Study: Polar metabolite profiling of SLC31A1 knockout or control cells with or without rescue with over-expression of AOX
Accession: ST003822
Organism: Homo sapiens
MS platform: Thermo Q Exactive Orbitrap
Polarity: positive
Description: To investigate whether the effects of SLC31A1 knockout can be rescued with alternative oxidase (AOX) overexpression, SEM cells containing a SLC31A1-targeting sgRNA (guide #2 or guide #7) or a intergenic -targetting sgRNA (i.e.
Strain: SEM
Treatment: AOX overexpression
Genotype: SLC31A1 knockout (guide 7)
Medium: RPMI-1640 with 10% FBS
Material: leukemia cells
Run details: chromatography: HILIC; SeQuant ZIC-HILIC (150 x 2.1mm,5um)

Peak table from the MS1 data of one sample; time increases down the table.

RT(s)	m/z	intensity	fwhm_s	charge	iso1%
319	940.002	7.2e4	77	-	-
319	274.092	6.3e4	68	-	-
319	317.097	6.2e4	27	-	-
319	384.085	5.5e4	32	-	-
319	117.085	5.5e4	41	-	-
319	197.045	5.0e4	78	-	-
319	91.107	4.7e4	18	-	-
319	216.098	4.6e4	18	-	-
319	134.106	4.5e4	12	-	-
319	377.165	4.3e4	10	-	-
319	251.103	4.3e4	27	-	-
319	123.081	4.3e4	21	-	-
319	172.072	4.3e4	15	-	-
319	168.113	4.1e4	13	-	-
319	179.082	3.9e4	41	-	-
319	329.086	3.8e4	21	-	-
319	324.091	3.5e4	9	-	-
319	187.080	3.4e4	13	-	-
319	303.082	3.0e4	21	-	-
320	138.116	3.5e5	43	-	-
320	203.055	2.9e5	58	-	-
320	366.074	2.7e5	27	1	20
320	215.055	1.5e5	31	-	-
320	296.123	1.0e5	63	-	-
320	209.092	9.4e4	16	-	-
320	164.055	8.2e4	27	-	-
320	285.108	8.0e4	63	-	-
320	367.004	6.1e4	56	-	-
320	271.093	5.9e4	38	-	-
320	296.097	5.8e4	81	-	-
320	139.113	5.8e4	12	-	-
320	199.071	4.9e4	47	-	-
320	629.992	4.8e4	27	-	-
320	261.060	4.5e4	21	-	-
320	351.081	4.5e4	27	-	-
320	133.099	4.4e4	13	-	-
320	246.097	3.5e4	25	-	-
320	560.044	3.4e4	9	-	-
320	552.020	3.4e4	12	-	-
320	209.154	3.2e4	24	-	-
320	140.126	3.1e4	10	-	-
320	246.061	2.8e4	16	-	-
322	200.055	1.0e5	16	-	-
322	279.097	7.1e4	30	-	-
322	182.067	6.1e4	16	-	-
322	328.102	6.1e4	24	-	-
322	402.095	5.1e4	58	-	-
322	423.150	3.7e4	28	-	-
323	158.045	1.2e5	22	-	-
323	266.113	4.8e4	59	-	-
323	187.181	4.4e4	25	-	-
323	327.118	4.3e4	27	-	-
323	194.092	4.0e4	16	-	-
323	200.165	3.9e4	40	-	-
323	431.035	3.7e4	10	-	-
323	167.095	3.3e4	13	-	-
323	335.015	3.0e4	12	-	-
325	127.061	1.3e5	18	-	-
325	268.129	9.2e4	62	-	-
325	175.108	8.7e4	49	-	-
325	300.064	7.8e4	63	-	-
325	245.113	6.4e4	63	-	-
325	182.190	5.4e4	74	-	-
325	277.091	4.9e4	31	-	-
325	679.004	4.8e4	30	-	-
325	114.055	4.4e4	46	-	-
325	207.018	3.1e4	18	-	-
326	288.107	9.3e4	49	-	-
326	316.102	9.2e4	43	-	-
326	257.113	5.2e4	37	-	-
326	228.232	4.6e4	149	-	-
326	179.064	3.8e4	32	-	-
328	361.123	2.9e5	56	-	-
328	129.066	1.8e5	30	-	-
328	333.129	3.4e4	16	-	-
328	418.114	3.1e4	9	-	-
328	166.090	2.9e4	30	-	-
329	154.098	1.2e5	41	-	-
329	205.118	9.8e4	63	-	-
329	185.083	5.8e4	24	-	-
329	185.045	5.6e4	72	-	-
329	110.060	3.8e4	71	-	-
329	160.097	3.5e4	37	-	-
329	250.988	3.4e4	16	-	-
329	339.129	3.3e4	25	-	-
331	130.061	1.0e5	55	-	-
331	289.072	6.9e4	27	-	-
331	136.022	6.7e4	90	-	-
331	417.019	5.7e4	16	-	-
332	217.118	1.9e5	34	-	-
332	292.114	9.6e4	58	-	-
332	284.041	6.6e4	60	-	-
332	205.090	6.6e4	96	-	-
332	322.102	6.1e4	25	-	-
332	312.118	6.1e4	24	-	-
332	310.111	4.7e4	21	-	-
332	329.097	4.7e4	32	-	-
332	193.159	4.3e4	37	-	-
332	295.139	4.0e4	22	-	-
333	158.118	3.1e5	53	-	-
333	206.066	9.4e4	68	-	-
333	136.039	5.3e4	52	-	-
333	274.274	4.8e4	31	-	-
333	352.320	4.0e4	66	-	-
333	185.111	3.7e4	12	-	-
333	197.056	3.4e4	12	-	-
333	387.120	2.7e4	10	-	-
335	170.045	4.7e4	63	-	-
335	164.067	3.3e4	22	-	-
336	106.086	1.1e5	21	-	-
336	352.014	4.7e4	19	-	-
336	89.071	4.1e4	16	-	-
336	211.169	3.2e4	19	-	-
336	226.119	3.1e4	34	-	-
338	127.073	8.2e4	16	-	-
338	157.050	6.3e4	41	-	-
338	79.029	5.9e4	93	-	-
338	185.101	5.8e4	34	-	-
338	118.120	4.9e4	15	-	-
339	306.098	1.8e5	19	-	-
339	162.076	1.7e5	50	-	-
339	259.092	1.6e5	32	-	-
339	118.091	1.1e5	19	-	-
339	132.107	5.1e4	10	-	-
339	150.027	4.7e4	38	-	-
339	329.086	4.4e4	24	-	-
339	175.090	3.8e4	7	-	-
339	375.091	3.6e4	15	-	-
339	128.034	3.1e4	18	-	-
341	460.203	7.4e4	72	-	-
341	205.082	5.5e4	43	-	-
341	119.083	4.8e4	13	-	-
342	173.056	3.7e5	35	-	-
342	176.139	1.9e5	19	-	-
342	127.039	1.2e5	32	-	-
342	362.080	1.1e5	56	-	-
342	197.092	1.1e5	29	-	-
342	416.012	7.0e4	16	-	-
342	80.049	5.0e4	32	-	-
342	138.122	4.5e4	21	-	-
342	135.055	3.6e4	28	-	-
342	311.179	3.2e4	27	-	-
344	364.988	1.9e5	41	-	-
344	173.129	8.6e4	47	-	-
344	91.107	6.9e4	15	-	-
344	202.180	4.3e4	71	-	-
344	133.099	4.2e4	7	-	-
344	230.175	3.3e4	12	-	-
345	289.091	1.5e5	31	-	-
345	373.123	5.0e4	47	-	-
345	141.123	4.0e4	13	-	-
345	498.027	3.5e4	15	-	-
347	196.108	1.1e5	27	-	-
347	139.113	7.3e4	22	-	-
347	288.089	5.4e4	15	-	-
347	392.118	5.3e4	63	-	-
347	290.269	4.4e4	38	-	-
347	120.030	4.3e4	9	-	-
347	380.167	4.2e4	13	-	-
347	528.074	3.9e4	13	-	-
347	329.097	3.8e4	12	-	-
347	144.175	3.2e4	12	-	-
348	315.118	3.5e5	66	-	-
348	131.082	3.1e5	44	-	-
348	87.100	1.3e5	24	-	-
348	319.065	1.3e5	37	-	-
348	102.051	1.3e5	18	-	-
348	113.023	7.9e4	31	-	-
348	365.090	7.1e4	59	-	-
348	154.074	5.4e4	35	-	-
348	317.133	3.9e4	18	-	-
350	253.082	1.5e5	22	-	-
350	313.143	6.3e4	121	-	-
350	318.117	6.2e4	69	-	-
350	139.114	5.9e4	18	-	-
350	216.070	4.3e4	13	-	-
350	140.125	4.2e4	15	-	-
350	331.001	4.2e4	99	-	-
350	207.124	3.6e4	18	-	-
351	190.071	1.7e5	38	-	-
351	113.071	1.4e5	35	-	-
351	200.103	1.0e5	44	-	-
351	275.070	4.9e4	13	-	-
351	212.165	4.0e4	32	-	-
351	251.047	3.3e4	22	-	-
353	130.159	3.5e5	26	-	-
353	225.087	1.5e5	24	-	-
353	320.077	1.4e5	25	-	-
353	120.061	1.2e5	16	-	-
353	232.154	1.1e5	25	-	-
353	185.084	8.8e4	29	-	-
353	186.089	7.3e4	62	-	-
353	284.124	6.7e4	35	-	-
353	194.085	6.4e4	66	-	-
353	316.121	6.0e4	66	-	-
353	254.012	4.9e4	41	-	-
353	227.184	4.8e4	81	-	-
353	310.111	4.8e4	16	-	-
353	116.071	4.7e4	25	-	-
353	364.123	4.5e4	19	-	-
353	246.097	4.1e4	15	-	-
354	160.060	1.8e5	52	-	-
354	229.199	7.6e4	68	-	-
354	663.451	6.3e4	95	-	-
354	303.118	5.5e4	41	-	-
354	142.074	4.6e4	19	-	-
354	90.547	4.3e4	66	-	-
354	274.274	3.9e4	16	-	-
356	358.367	5.1e4	50	-	-
356	285.094	4.5e4	40	-	-
356	307.113	3.5e4	15	-	-
357	299.123	5.6e4	60	-	-
357	210.061	5.4e4	27	-	-
357	272.124	4.6e4	15	-	-
357	240.050	4.4e4	21	-	-
357	306.081	4.4e4	27	-	-
357	279.058	4.3e4	19	-	-
357	174.113	3.6e4	13	-	-
359	189.074	1.9e5	22	-	-
359	270.120	1.1e5	18	-	-
359	134.118	8.7e4	32	-	-
359	102.082	8.7e4	27	-	-
359	203.095	8.6e4	12	-	-
359	203.113	8.1e4	18	-	-
359	912.005	7.6e4	31	-	-
359	275.124	6.3e4	50	-	-
359	221.092	5.3e4	49	-	-
359	102.027	5.1e4	21	-	-
359	368.107	5.1e4	66	-	-
359	192.138	4.9e4	18	-	-
359	393.290	4.5e4	106	-	-
360	390.119	1.3e5	29	-	-
360	146.060	9.7e4	15	-	-
360	121.063	7.3e4	35	-	-
360	103.039	5.5e4	34	-	-
360	307.076	5.4e4	7	-	-
360	295.139	4.8e4	24	-	-
360	124.022	4.2e4	43	-	-
360	271.128	4.2e4	6	-	-
360	144.081	3.9e4	7	-	-
361	100.112	3.7e5	98	-	-
361	155.069	3.6e5	24	-	-
361	109.063	3.3e5	21	-	-
361	272.135	1.6e5	21	-	-
361	147.077	1.1e5	38	-	-
361	229.099	1.1e5	18	-	-
361	157.072	8.1e4	21	-	-
361	441.160	5.1e4	18	-	-
361	256.176	4.2e4	41	-	-
361	94.065	4.2e4	24	-	-
361	273.108	4.1e4	102	-	-
361	198.043	3.9e4	38	-	-
363	74.060	2.7e5	32	-	-
363	250.109	1.3e5	16	-	-
363	466.906	1.3e5	18	-	-
363	137.045	1.3e5	21	-	-
363	477.950	1.0e5	12	-	-
363	185.084	6.6e4	44	-	-
363	204.100	6.4e4	27	-	-
363	172.116	6.0e4	101	-	-
363	257.113	4.6e4	24	-	-
363	99.055	4.4e4	31	-	-
363	193.134	4.3e4	53	-	-
363	336.129	4.2e4	10	-	-
363	369.091	4.1e4	18	-	-
363	294.054	4.1e4	10	-	-
363	229.118	3.9e4	24	-	-
363	110.060	3.5e4	40	-	-
363	267.098	3.1e4	10	-	-
363	384.150	2.9e4	16	-	-
364	286.139	3.5e5	7	-	-
364	450.933	3.5e5	25	1	21
364	239.139	3.1e5	101	1	18
364	161.092	1.7e5	31	-	-
364	293.098	1.7e5	19	-	-
364	302.134	1.4e5	18	-	-
364	576.002	1.3e5	40	-	-
364	103.052	1.1e5	27	-	-
364	836.906	1.1e5	24	-	-
364	304.150	9.1e4	21	-	-
364	247.110	6.5e4	21	-	-
364	271.093	5.4e4	25	-	-
364	338.088	5.3e4	34	-	-
366	140.044	1.3e5	24	-	-
366	122.070	1.2e5	34	-	-
366	155.075	6.7e4	22	-	-
366	159.092	5.2e4	22	-	-
366	235.081	5.1e4	21	-	-
366	337.104	3.9e4	16	-	-
367	102.028	8.1e4	24	-	-
367	185.165	5.9e4	32	-	-
367	203.095	5.8e4	10	-	-
367	180.032	4.5e4	16	-	-
367	160.097	3.9e4	9	-	-
369	102.059	1.5e5	25	-	-
369	215.074	1.0e5	22	-	-
369	846.897	5.9e4	12	-	-
369	345.086	5.1e4	55	-	-
369	228.232	4.6e4	40	-	-
369	175.090	4.1e4	42	-	-
370	149.060	4.7e4	38	-	-
370	120.056	3.8e4	41	-	-
372	142.098	7.9e4	24	-	-
372	178.050	6.4e4	50	-	-
372	222.093	5.6e4	16	-	-
372	102.083	4.7e4	24	-	-
372	246.069	4.5e4	10	-	-
372	371.314	4.3e4	37	-	-
372	120.085	3.8e4	7	-	-
372	167.107	3.6e4	15	-	-
372	200.165	2.8e4	19	-	-
373	167.034	6.0e4	75	-	-
373	250.988	4.6e4	29	-	-
373	331.001	3.2e4	34	-	-
373	208.061	3.1e4	13	-	-
376	182.067	1.8e5	19	-	-
376	187.181	3.9e4	33	-	-
378	89.997	3.9e4	19	-	-
378	153.091	3.7e4	22	-	-
378	217.071	2.9e4	15	-	-
378	142.086	2.7e4	10	-	-
381	178.123	2.2e5	33	-	-
381	193.144	4.1e4	22	-	-
382	869.938	6.5e4	27	-	-
382	367.004	5.4e4	19	-	-
382	221.121	4.0e4	13	-	-
382	199.072	3.3e4	18	-	-
382	365.992	2.9e4	9	-	-
384	102.059	8.6e4	33	-	-
384	162.113	7.4e4	19	-	-
384	335.015	6.8e4	44	-	-
384	184.006	3.8e4	18	-	-
384	413.977	3.5e4	15	-	-
385	188.128	1.3e5	25	-	-
385	336.023	3.1e4	10	-	-
385	259.045	2.7e4	12	-	-
385	196.108	2.6e4	10	-	-
387	102.128	3.2e5	34	-	-
387	165.087	6.5e4	7	-	-
387	152.057	6.4e4	15	-	-
387	398.976	6.2e4	19	-	-
387	197.056	5.1e4	43	-	-
387	350.001	4.8e4	25	-	-
387	114.066	4.0e4	36	-	-
387	208.154	3.8e4	39	-	-
387	208.108	3.6e4	27	-	-
387	211.169	2.8e4	21	-	-
388	501.002	6.3e4	72	-	-
388	203.175	2.6e4	6	-	-
390	90.091	1.8e5	18	-	-
390	102.056	1.5e5	6	-	-
390	213.106	7.9e4	34	-	-
390	175.111	4.4e4	16	-	-
390	233.066	4.2e4	44	-	-
390	135.055	3.5e4	24	-	-
391	247.129	1.4e5	18	-	-
391	286.104	8.0e4	28	-	-
391	173.165	3.8e4	13	-	-
391	295.139	3.6e4	9	-	-
391	118.065	3.4e4	9	-	-
393	90.547	5.3e4	37	-	-
393	369.091	3.7e4	13	-	-
393	159.113	3.7e4	31	-	-
394	156.029	3.6e4	41	-	-
396	419.964	2.1e5	59	-	-
396	172.108	6.1e4	27	-	-
396	182.045	5.3e4	24	-	-
397	161.165	2.1e5	22	-	-
397	420.955	9.9e4	71	-	-
397	148.097	9.1e4	21	-	-
397	602.000	7.2e4	21	-	-
397	557.991	5.8e4	16	-	-
397	516.979	3.8e4	25	-	-
397	145.066	3.7e4	13	-	-
397	178.108	3.2e4	7	-	-
398	120.061	1.4e5	16	-	-
398	146.062	1.2e5	16	-	-
398	461.358	1.1e5	86	-	-
398	459.974	9.9e4	42	-	-
398	128.051	6.8e4	15	-	-
398	136.061	6.4e4	16	-	-
398	830.902	5.5e4	111	-	-
398	524.023	3.8e4	7	-	-
398	99.055	3.7e4	19	-	-
398	300.118	3.0e4	10	-	-
400	837.909	1.1e5	15	1	69
400	130.086	8.3e4	37	-	-
400	435.937	5.5e4	55	-	-
400	436.931	4.4e4	52	-	-
401	129.102	2.9e5	113	-	-
401	120.030	7.9e4	25	-	-
401	120.071	7.4e4	21	-	-
401	234.077	6.7e4	18	-	-
401	546.007	5.7e4	10	-	-
401	397.144	5.6e4	12	-	-
401	285.051	4.9e4	10	-	-
403	263.069	1.7e5	10	-	-
403	246.113	1.2e5	9	-	-
403	157.134	1.1e5	19	-	-
403	349.140	8.6e4	12	-	-
